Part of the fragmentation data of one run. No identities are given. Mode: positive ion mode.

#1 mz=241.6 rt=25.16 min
**over 70%** 223.1
**30 to 70%** 199.1 / 200.0 / 221.0
**10 to 30%** 81.1 / 109.0 / 157.2 / 191.3 / 205.1 / 213.9

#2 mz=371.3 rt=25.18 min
**over 70%** 258.9
**30 to 70%** 128.9 / 146.9 / 240.8
**10 to 30%** 227.2 / 228.1 / 329.1 / 353.1 / 371.2
**up to 10%** 273.2

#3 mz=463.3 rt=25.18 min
**over 70%** 463.3
**30 to 70%** 337.1
**10 to 30%** 445.1
**up to 10%** 243.2 / 285.9 / 296.0 / 338.0 / 377.2 / 380.3 / 445.7

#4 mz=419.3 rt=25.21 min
**over 70%** 293.1
**30 to 70%** 419.4
**10 to 30%** 155.0 / 378.1 / 383.3 / 401.3
**up to 10%** 171.0 / 294.2 / 334.2 / 374.4

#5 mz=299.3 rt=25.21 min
**over 70%** 281.2
**10 to 30%** 299.2
**up to 10%** 177.2 / 211.3 / 215.3 / 217.2 / 229.1 / 251.2 / 253.2 / 263.3

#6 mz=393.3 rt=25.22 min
**over 70%** 393.3
**30 to 70%** 149.1 / 294.3 / 375.1
**10 to 30%** 149.9 / 188.9 / 193.2 / 197.3 / 281.4 / 375.6

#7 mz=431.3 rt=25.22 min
**over 70%** 413.2
**10 to 30%** 431.4
**up to 10%** 227.0 / 269.1 / 271.5 / 318.0 / 363.0 / 373.6 / 385.2 / 390.3

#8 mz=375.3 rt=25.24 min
**over 70%** 249.1 / 375.2
**30 to 70%** 357.2
**10 to 30%** 213.2 / 250.4 / 276.1 / 343.2
**up to 10%** 294.1 / 303.3 / 347.0

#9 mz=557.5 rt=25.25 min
**over 70%** 233.2
**30 to 70%** 325.2 / 511.1
**10 to 30%** 184.9 / 308.3 / 428.4 / 438.6 / 513.6 / 538.8 / 539.5

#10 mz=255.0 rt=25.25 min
**over 70%** 87.9
**30 to 70%** 213.0 / 237.1
**10 to 30%** 130.1 / 172.2 / 173.1 / 185.1 / 195.1 / 196.9 / 234.1

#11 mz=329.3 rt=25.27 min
**over 70%** 237.2 / 311.2
**30 to 70%** 219.2 / 255.1
**10 to 30%** 329.1
**up to 10%** 120.9 / 123.0 / 135.1 / 149.0 / 185.1

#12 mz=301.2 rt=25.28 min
**over 70%** 255.1
**30 to 70%** 173.0 / 283.0
**10 to 30%** 301.1
**up to 10%** 166.1 / 203.1 / 254.5 / 265.2 / 282.4 / 286.2

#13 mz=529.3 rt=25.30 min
**over 70%** 511.2
**30 to 70%** 285.2 / 303.0
**10 to 30%** 280.6 / 401.3 / 448.3 / 484.1 / 510.6 / 511.9 / 529.4

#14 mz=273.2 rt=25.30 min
**over 70%** 241.0
**30 to 70%** 161.0 / 199.0 / 228.1
**10 to 30%** 143.0 / 217.1 / 255.1 / 259.1
**up to 10%** 185.0 / 258.4

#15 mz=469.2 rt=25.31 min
**over 70%** 450.3 / 451.2
**30 to 70%** 425.0 / 469.5
**10 to 30%** 307.1 / 356.0 / 357.1 / 428.0 / 452.1 / 468.8

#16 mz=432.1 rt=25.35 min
**over 70%** 413.3
**30 to 70%** 414.3 / 432.4
**10 to 30%** 258.6 / 389.4 / 391.0
**up to 10%** 209.3 / 268.5 / 351.2 / 430.4

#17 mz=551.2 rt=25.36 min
**over 70%** 325.2
**30 to 70%** 533.3
**10 to 30%** 341.0 / 551.4
**up to 10%** 230.7 / 271.3 / 425.2 / 491.4 / 504.8 / 532.5

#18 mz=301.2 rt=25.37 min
**over 70%** 256.1
**30 to 70%** 173.1 / 174.1
**up to 10%** 137.1 / 229.1 / 255.0 / 260.2 / 274.1 / 284.0 / 287.2

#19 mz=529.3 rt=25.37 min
**over 70%** 512.2
**30 to 70%** 285.1 / 295.3 / 520.9
**10 to 30%** 286.2 / 287.0 / 430.7 / 511.1 / 516.1 / 529.6

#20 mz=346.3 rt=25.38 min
**over 70%** 264.2 / 346.2
**30 to 70%** 200.1 / 239.3 / 257.2
**10 to 30%** 161.1 / 183.1 / 318.1 / 328.3
**up to 10%** 143.0

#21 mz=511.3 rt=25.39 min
**over 70%** 211.1 / 229.1 / 285.2
**30 to 70%** 190.9 / 429.2
**10 to 30%** 209.0 / 265.0 / 475.2 / 493.1 / 493.9

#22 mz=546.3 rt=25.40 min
**over 70%** 529.1
**30 to 70%** 511.1
**10 to 30%** 294.9 / 302.7 / 303.3 / 421.2 / 464.1 / 487.4 / 528.1 / 528.6

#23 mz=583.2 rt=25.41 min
**over 70%** 285.4 / 372.9 / 565.2
**30 to 70%** 280.9 / 523.1 / 547.1
**10 to 30%** 244.7 / 337.0 / 491.0 / 522.3

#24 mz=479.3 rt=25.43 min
**over 70%** 367.1
**10 to 30%** 317.2 / 318.1
**up to 10%** 205.0 / 319.1 / 368.1 / 447.6 / 461.1 / 461.8 / 479.3

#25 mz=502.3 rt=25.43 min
**over 70%** 295.1
**30 to 70%** 456.8
**10 to 30%** 317.0 / 485.2
**up to 10%** 335.5 / 403.1 / 438.4 / 458.3 / 484.4 / 502.6

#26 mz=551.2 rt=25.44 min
**over 70%** 325.3
**30 to 70%** 326.2 / 533.2 / 534.2
**10 to 30%** 341.1 / 491.3
**up to 10%** 249.1 / 324.7 / 342.1 / 551.3

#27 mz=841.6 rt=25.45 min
**over 70%** 691.0 / 783.0
**30 to 70%** 767.6 / 802.5
**10 to 30%** 335.1 / 342.9 / 588.8 / 721.8 / 725.5 / 781.8

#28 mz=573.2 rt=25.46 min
**over 70%** 271.0 / 345.0
**30 to 70%** 289.0 / 573.2
**10 to 30%** 198.9 / 229.1 / 272.1 / 318.9 / 346.0
**up to 10%** 319.9

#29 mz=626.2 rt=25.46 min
**over 70%** 567.5
**30 to 70%** 301.5 / 316.2 / 343.2 / 516.3 / 542.0 / 590.3 / 608.5
**10 to 30%** 392.2 / 572.6

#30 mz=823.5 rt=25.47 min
**over 70%** 763.0 / 763.6
**30 to 70%** 245.2 / 392.2 / 485.3 / 491.5 / 503.3 / 527.4 / 764.4 / 823.2

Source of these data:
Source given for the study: sea water
Instrument: TSQ Vantage (Thermo Scientific)
Setting: coastal bay, surface water
Method: reverse phase LC, TSQ Vantage SRM, ESI
Material: surface seawater
Study: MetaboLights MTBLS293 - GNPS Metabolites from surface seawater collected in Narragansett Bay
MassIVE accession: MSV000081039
